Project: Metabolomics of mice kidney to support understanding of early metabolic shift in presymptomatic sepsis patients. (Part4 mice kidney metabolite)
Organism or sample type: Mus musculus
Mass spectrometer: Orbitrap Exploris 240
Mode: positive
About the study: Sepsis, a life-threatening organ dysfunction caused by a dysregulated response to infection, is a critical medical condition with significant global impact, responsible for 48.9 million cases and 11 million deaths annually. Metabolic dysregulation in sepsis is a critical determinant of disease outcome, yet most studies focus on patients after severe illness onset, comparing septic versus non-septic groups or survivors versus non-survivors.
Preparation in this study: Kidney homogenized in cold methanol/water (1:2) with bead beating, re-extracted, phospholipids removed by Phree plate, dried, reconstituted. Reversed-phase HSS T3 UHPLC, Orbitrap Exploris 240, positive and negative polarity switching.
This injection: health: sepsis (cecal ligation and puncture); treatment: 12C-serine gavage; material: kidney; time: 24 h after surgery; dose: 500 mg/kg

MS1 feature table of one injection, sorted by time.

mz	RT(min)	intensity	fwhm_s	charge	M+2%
620.893	6.42	4.5e5	3	-	-
621.288	6.42	4.1e5	3	-	-
149.074	6.42	3.7e5	3	-	-
301.119	6.42	3.7e5	3	-	-
675.026	6.42	3.5e5	3	3	-
620.642	6.42	3.2e5	3	-	-
487.268	6.42	2.6e5	3	-	-
324.190	6.43	1.5e6	5	1	-
579.293	6.43	1.1e6	3	2	-
213.160	6.43	8.2e5	5	-	-
805.474	6.43	3.8e5	3	2	-
497.740	6.43	3.5e5	2	-	-
407.229	6.43	3.2e5	5	-	-
584.345	6.43	3.1e5	3	2	-
691.864	6.43	2.9e5	2	2	-
429.258	6.43	2.8e5	3	-	-
771.463	6.43	2.7e5	3	-	-
524.598	6.43	2.7e5	3	3	-
771.712	6.43	2.5e5	3	-	-
513.280	6.43	2.1e5	4	-	-
487.780	6.43	2.1e5	3	-	-
632.011	6.44	1.6e6	3	3	-
780.947	6.44	1.0e6	3	2	-
105.033	6.44	9.7e5	3	-	-
180.065	6.44	8.6e5	3	-	-
701.912	6.44	7.4e5	3	2	-
346.216	6.44	6.7e5	3	-	-
529.334	6.44	4.9e5	3	-	-
474.511	6.44	4.1e5	3	-	-
613.331	6.44	4.1e5	4	2	-
736.076	6.44	3.7e5	3	3	-
396.740	6.44	3.4e5	3	-	-
619.866	6.44	3.2e5	3	-	-
474.260	6.44	3.0e5	3	2	-
430.209	6.44	2.5e5	3	-	-
798.412	6.44	2.4e5	3	-	-
703.128	6.44	2.1e5	3	-	-
703.379	6.44	2.0e5	3	-	-
281.150	6.45	1.6e6	3	-	-
512.300	6.45	1.6e6	3	3	-
564.344	6.45	1.3e6	3	3	-
767.946	6.45	9.2e5	3	2	-
609.333	6.45	7.0e5	3	2	-
423.509	6.45	6.4e5	3	-	-
724.631	6.45	5.1e5	3	-	-
202.180	6.45	4.9e5	3	-	-
423.760	6.45	4.6e5	3	2	-
798.078	6.45	4.4e5	3	-	-
528.291	6.45	3.9e5	2	-	-
598.802	6.45	3.8e5	3	2	-
728.363	6.45	3.7e5	3	3	-
198.112	6.45	3.4e5	3	-	-
81.070	6.45	3.2e5	3	-	-
557.322	6.45	3.1e5	3	-	-
686.391	6.45	3.1e5	3	2	-
387.713	6.45	2.6e5	3	-	-
76.039	6.45	1.9e5	3	-	-
272.089	6.46	1.4e6	3	-	-
242.139	6.46	6.2e5	3	-	-
687.377	6.46	6.2e5	3	2	-
458.587	6.46	6.1e5	2	-	-
678.359	6.46	5.8e5	3	-	-
316.223	6.46	5.5e5	3	-	-
334.140	6.46	4.9e5	3	-	-
184.097	6.46	3.4e5	3	-	-
550.308	6.46	3.3e5	3	-	-
757.443	6.46	3.2e5	5	-	-
421.257	6.46	3.0e5	5	-	-
156.102	6.46	2.2e5	3	-	-
786.396	6.46	2.0e5	4	-	-
784.083	6.48	1.4e6	3	3	-
588.565	6.48	7.9e5	3	-	-
588.816	6.48	7.7e5	3	-	-
678.109	6.48	6.6e5	3	-	-
583.377	6.48	5.4e5	5	2	-
744.892	6.48	5.1e5	3	2	-
804.829	6.48	3.1e5	3	3	-
620.353	6.48	3.1e5	3	-	-
749.984	6.48	2.7e5	3	-	-
664.301	6.48	2.6e5	3	2	-
389.588	6.48	2.3e5	4	-	-
236.095	6.48	2.1e5	4	-	-
364.189	6.48	2.0e5	3	-	-
573.817	6.49	1.6e6	3	2	-
249.127	6.49	1.3e6	3	-	-
450.761	6.49	1.2e6	3	-	-
86.096	6.49	1.1e6	3	-	-
298.116	6.49	9.3e5	3	-	-
371.228	6.49	7.3e5	3	-	-
117.070	6.49	6.9e5	4	-	-
588.314	6.49	6.5e5	3	-	-
587.345	6.49	5.6e5	3	-	-
460.240	6.49	5.4e5	3	-	-
649.869	6.49	5.3e5	3	-	-
359.229	6.49	4.6e5	3	-	-
474.292	6.49	3.6e5	3	-	-
841.421	6.49	2.9e5	3	3	-
696.369	6.49	2.8e5	4	-	-
430.266	6.49	2.7e5	5	-	-
585.310	6.49	2.0e5	3	-	-
839.004	6.50	6.3e5	3	2	-
430.244	6.50	5.7e5	3	-	-
420.757	6.50	4.9e5	4	-	-
205.083	6.50	4.6e5	3	-	-
316.127	6.50	4.2e5	3	-	-
566.999	6.50	4.2e5	3	3	-
625.844	6.50	3.6e5	5	2	-
616.334	6.50	3.3e5	3	-	-
575.806	6.50	3.0e5	4	-	-
373.147	6.50	2.3e5	7	-	-
417.565	6.50	2.1e5	3	-	-
377.185	6.50	2.0e5	3	-	-
492.818	6.51	1.5e6	3	2	-
285.124	6.51	9.3e5	3	1	-
330.143	6.51	6.4e5	3	-	-
569.377	6.51	6.2e5	3	-	-
308.161	6.51	6.1e5	3	-	-
373.281	6.51	6.0e5	3	-	-
822.775	6.51	5.8e5	3	3	-
683.854	6.51	5.4e5	3	2	-
781.150	6.51	4.7e5	3	3	-
458.309	6.51	4.4e5	3	-	-
515.283	6.51	4.3e5	3	-	-
417.217	6.51	4.2e5	3	-	-
104.053	6.51	4.0e5	3	-	-
543.812	6.51	4.0e5	3	-	-
489.310	6.51	3.7e5	2	-	-
470.297	6.51	3.7e5	3	-	-
212.092	6.51	3.6e5	3	-	-
598.014	6.51	3.5e5	3	-	-
726.765	6.51	2.5e5	3	3	-
317.147	6.52	8.4e5	4	-	-
603.001	6.52	7.7e5	3	3	-
584.310	6.52	5.8e5	3	2	-
130.086	6.52	4.0e5	3	-	-
347.707	6.52	3.5e5	2	-	-
414.248	6.52	3.0e5	3	-	-
200.128	6.52	2.2e5	3	-	-
446.260	6.53	1.6e6	3	1	-
533.349	6.53	9.4e5	3	2	-
401.287	6.53	9.0e5	3	-	-
335.716	6.53	8.6e5	2	-	-
282.142	6.53	8.2e5	3	-	-
636.357	6.53	7.7e5	3	3	-
526.961	6.53	7.6e5	3	3	-
166.086	6.53	7.5e5	3	-	-
670.425	6.53	7.2e5	3	-	-
316.212	6.53	6.3e5	3	-	-
288.192	6.53	6.2e5	3	-	-
72.081	6.53	6.1e5	6	-	-
484.276	6.53	6.0e5	3	3	-
174.149	6.53	5.7e5	3	-	-
409.242	6.53	5.1e5	5	-	-
745.926	6.53	4.5e5	3	-	-
360.216	6.53	4.4e5	3	-	-
586.300	6.53	4.4e5	3	-	-
497.620	6.53	4.3e5	3	3	-
606.357	6.53	4.1e5	3	-	-
578.953	6.53	3.9e5	3	3	-
310.174	6.53	3.6e5	3	-	-
789.937	6.53	3.4e5	3	-	-
185.128	6.53	3.1e5	3	-	-
576.308	6.53	2.8e5	4	1	-
665.870	6.53	2.7e5	3	-	-
799.449	6.53	2.4e5	3	-	-
478.019	6.53	2.3e5	3	-	-
579.981	6.53	2.3e5	3	3	-
564.288	6.53	2.1e5	3	-	-
386.719	6.54	1.6e6	3	2	-
297.127	6.54	1.2e6	3	-	-
657.431	6.54	9.5e5	2	-	-
534.296	6.54	8.6e5	3	2	-
491.250	6.54	8.6e5	3	-	-
366.202	6.54	6.1e5	3	-	-
601.289	6.54	5.4e5	3	-	-
388.184	6.54	4.7e5	4	-	-
414.188	6.54	4.4e5	3	-	-
328.708	6.54	4.1e5	3	-	-
508.238	6.54	3.9e5	3	-	-
486.257	6.54	3.7e5	3	-	-
587.683	6.54	3.6e5	3	-	-
625.341	6.54	3.1e5	3	-	-
679.414	6.54	3.0e5	4	1	-
787.914	6.54	2.5e5	3	2	-
725.910	6.54	2.5e5	3	-	-
90.055	6.54	2.4e5	4	-	-
705.638	6.54	2.3e5	3	-	-
127.112	6.55	1.4e6	3	-	-
343.136	6.55	1.1e6	3	-	-
658.698	6.55	9.9e5	3	3	-
256.166	6.55	8.7e5	3	-	-
296.158	6.55	8.0e5	3	-	-
503.325	6.55	7.7e5	3	-	-
257.150	6.55	7.5e5	3	-	-
682.380	6.55	7.1e5	3	1	-
252.166	6.55	4.6e5	3	-	-
682.131	6.55	4.5e5	3	2	-
372.202	6.55	3.6e5	3	-	-
700.902	6.55	3.5e5	3	2	-
702.374	6.55	2.5e5	3	-	-
705.388	6.55	2.4e5	3	2	-
909.170	6.55	1.9e5	3	3	-
417.169	6.56	1.3e6	3	1	-
478.272	6.56	1.0e6	3	2	-
364.227	6.56	9.7e5	3	2	-
690.132	6.56	6.5e5	3	-	-
345.213	6.56	5.9e5	3	-	-
488.308	6.56	5.5e5	3	-	-
690.383	6.56	5.4e5	5	-	-
164.074	6.56	5.1e5	3	-	-
689.880	6.56	3.8e5	3	-	-
575.323	6.56	3.7e5	5	-	-
494.280	6.56	3.6e5	3	-	-
320.161	6.56	3.4e5	3	-	-
764.459	6.56	3.3e5	3	-	-
727.446	6.56	3.2e5	3	-	-
573.596	6.56	2.8e5	3	2	-
530.284	6.56	2.8e5	3	-	-
405.253	6.56	2.7e5	4	-	-
496.318	6.56	2.6e5	3	-	-
919.504	6.56	2.4e5	3	-	-
362.207	6.56	1.9e5	3	-	-
132.102	6.57	1.4e6	3	-	-
578.359	6.57	1.3e6	3	-	-
253.152	6.57	1.2e6	3	-	-
651.917	6.57	1.1e6	3	2	-
434.947	6.57	1.1e6	3	3	-
620.339	6.57	7.1e5	3	1	-
332.218	6.57	5.8e5	3	-	-
326.148	6.57	3.7e5	3	-	-
364.188	6.57	2.8e5	3	-	-
598.357	6.57	2.7e5	3	-	-
548.638	6.57	2.4e5	3	-	-
223.154	6.57	1.9e5	12	-	-
260.161	6.59	1.4e6	3	-	-
282.143	6.59	9.0e5	3	-	-
694.720	6.59	7.8e5	3	3	-
509.201	6.59	7.4e5	3	-	-
874.831	6.59	6.8e5	3	-	-
697.706	6.59	6.0e5	3	3	-
487.219	6.59	5.4e5	3	-	-
475.349	6.59	5.1e5	3	-	-
875.232	6.59	4.3e5	4	-	-
729.027	6.59	3.7e5	3	3	-
729.527	6.59	3.6e5	3	-	-
344.221	6.59	3.1e5	3	-	-
558.832	6.60	1.0e6	3	-	-
295.165	6.60	1.0e6	3	-	-
472.326	6.60	7.2e5	3	-	-
875.032	6.60	7.1e5	3	-	-
741.463	6.60	7.0e5	3	-	-
654.026	6.60	6.8e5	3	3	-
846.468	6.60	6.0e5	2	2	-
651.706	6.60	5.8e5	3	3	-
874.631	6.60	5.8e5	3	-	-
636.702	6.60	5.4e5	3	-	-
417.235	6.60	5.4e5	3	-	-
500.765	6.60	5.4e5	3	-	-
542.799	6.60	5.2e5	3	-	-
875.432	6.60	4.2e5	4	-	-
283.142	6.60	4.0e5	3	-	-
796.801	6.60	3.3e5	3	-	-
399.261	6.60	3.0e5	5	-	-
637.037	6.60	3.0e5	3	-	-
797.399	6.60	2.9e5	3	-	-
522.339	6.60	2.9e5	3	-	-
708.382	6.60	2.7e5	4	-	-
345.111	6.60	2.5e5	3	-	-
688.695	6.60	1.9e5	3	-	-
296.158	6.61	1.4e6	3	-	-
433.748	6.61	1.3e6	3	2	-
644.909	6.61	1.3e6	3	2	-
256.166	6.61	1.3e6	3	-	-
257.150	6.61	1.1e6	3	-	-
358.174	6.61	1.1e6	3	-	-
302.207	6.61	1.1e6	3	-	-
331.989	6.61	9.8e5	3	3	-
430.276	6.61	9.7e5	3	3	-
490.287	6.61	9.3e5	3	-	-
511.794	6.61	8.0e5	3	2	-
324.190	6.61	6.1e5	3	-	-
346.234	6.61	5.9e5	7	-	-
797.001	6.61	5.1e5	3	-	-
497.480	6.61	4.0e5	3	-	-
453.943	6.61	4.0e5	3	-	-
680.913	6.61	3.9e5	3	-	-
247.144	6.61	3.8e5	3	-	-
171.113	6.61	3.7e5	3	-	-
368.216	6.61	3.5e5	7	-	-
775.410	6.61	2.8e5	4	-	-
546.269	6.61	2.5e5	4	-	-
574.822	6.61	2.0e5	3	-	-
373.281	6.62	1.0e6	3	1	-
446.241	6.62	7.4e5	3	-	-
413.756	6.62	7.0e5	3	-	-
712.868	6.62	5.6e5	3	2	-
510.783	6.62	5.5e5	3	2	-
382.245	6.62	4.7e5	5	-	-
627.371	6.62	4.3e5	3	-	-
521.748	6.62	4.3e5	3	2	-
368.161	6.62	3.4e5	5	-	-
771.434	6.62	2.9e5	3	-	-
411.222	6.62	2.4e5	3	-	-
225.160	6.62	2.0e5	3	-	-
518.801	6.63	1.6e6	3	2	-
401.288	6.63	1.6e6	3	1	-
255.132	6.63	1.2e6	3	-	-
623.842	6.63	1.2e6	4	-	-
373.245	6.63	1.2e6	4	1	-
553.994	6.63	7.4e5	3	-	-
561.299	6.63	7.4e5	3	-	-
580.070	6.63	7.3e5	3	-	-
561.049	6.63	6.4e5	3	2	-
524.794	6.63	5.8e5	3	2	-
806.896	6.63	5.6e5	3	2	-
579.819	6.63	5.6e5	3	2	-
772.757	6.63	5.3e5	3	3	-
748.064	6.63	4.1e5	3	3	-
99.080	6.63	3.8e5	3	-	-
213.110	6.63	3.6e5	3	-	-
568.346	6.63	3.5e5	3	2	-
187.096	6.63	3.4e5	3	-	-
389.240	6.63	3.0e5	3	-	-
171.101	6.63	2.1e5	14	-	-
606.610	6.63	2.1e5	3	-	-
201.123	6.63	1.9e5	5	-	-
81.070	6.63	1.9e5	3	-	-
346.180	6.64	1.2e6	3	-	-
623.591	6.64	7.7e5	4	2	-
693.428	6.64	7.7e5	3	-	-
831.414	6.64	7.6e5	3	-	-
91.054	6.64	6.8e5	3	-	-
831.617	6.64	5.7e5	3	-	-
831.217	6.64	5.5e5	3	-	-
746.134	6.64	5.5e5	3	3	-
395.227	6.64	4.7e5	4	-	-
624.343	6.64	4.4e5	3	-	-
560.103	6.64	4.3e5	3	-	-
176.071	6.64	3.7e5	3	-	-
559.853	6.64	3.7e5	3	-	-
327.138	6.64	3.2e5	5	-	-
283.126	6.64	2.8e5	4	-	-
612.647	6.64	2.7e5	3	3	-
704.068	6.64	2.7e5	3	3	-
832.019	6.64	2.6e5	3	-	-
453.756	6.64	2.5e5	3	-	-
499.275	6.64	2.0e5	3	-	-
611.864	6.64	2.0e5	3	-	-
436.737	6.64	2.0e5	4	2	-
399.128	6.65	1.2e6	3	-	-
642.373	6.65	7.7e5	3	2	-
754.919	6.65	6.6e5	3	2	-
334.180	6.65	6.5e5	4	-	-
413.276	6.65	5.7e5	4	-	-
596.328	6.65	4.0e5	3	-	-
359.229	6.65	3.8e5	3	-	-
356.162	6.65	3.0e5	4	-	-
262.165	6.65	2.8e5	3	-	-
350.206	6.65	2.6e5	5	-	-
423.224	6.65	2.4e5	3	-	-
435.256	6.65	2.3e5	3	-	-
199.126	6.65	1.9e5	21	-	-
226.144	6.66	1.2e6	3	-	-
516.339	6.66	1.2e6	3	-	-
203.139	6.66	1.1e6	3	-	-
318.202	6.66	8.1e5	3	-	-
853.477	6.66	7.9e5	3	2	-
665.023	6.66	6.7e5	3	3	-
225.121	6.66	6.6e5	3	-	-
598.657	6.66	6.2e5	2	3	-
604.985	6.66	6.1e5	3	3	-
428.189	6.66	5.3e5	3	-	-
708.741	6.66	4.6e5	3	3	-
359.193	6.66	4.4e5	3	-	-
529.981	6.66	3.8e5	3	-	-
794.469	6.66	3.4e5	3	-	-
281.099	6.66	2.7e5	3	-	-
486.291	6.66	2.5e5	3	-	-
603.331	6.66	2.3e5	3	-	-
458.297	6.67	9.0e5	3	-	-
290.150	6.67	8.9e5	3	-	-
825.955	6.67	8.5e5	3	2	-
308.160	6.67	5.2e5	3	-	-
435.274	6.67	4.3e5	4	-	-
346.197	6.67	4.1e5	3	-	-
392.218	6.67	2.5e5	4	-	-
639.903	6.67	2.3e5	3	-	-
243.134	6.67	1.9e5	3	-	-
407.229	6.67	1.9e5	10	-	-
463.751	6.69	8.8e5	3	2	-
276.126	6.69	8.3e5	3	-	-
601.356	6.69	6.3e5	4	2	-
261.144	6.69	5.7e5	3	-	-
734.432	6.69	5.6e5	3	2	-
568.831	6.69	5.2e5	3	-	-
512.350	6.69	4.0e5	3	-	-
784.407	6.69	3.6e5	3	-	-
199.180	6.69	3.5e5	5	-	-
590.029	6.69	3.1e5	3	-	-
424.729	6.69	3.0e5	3	-	-
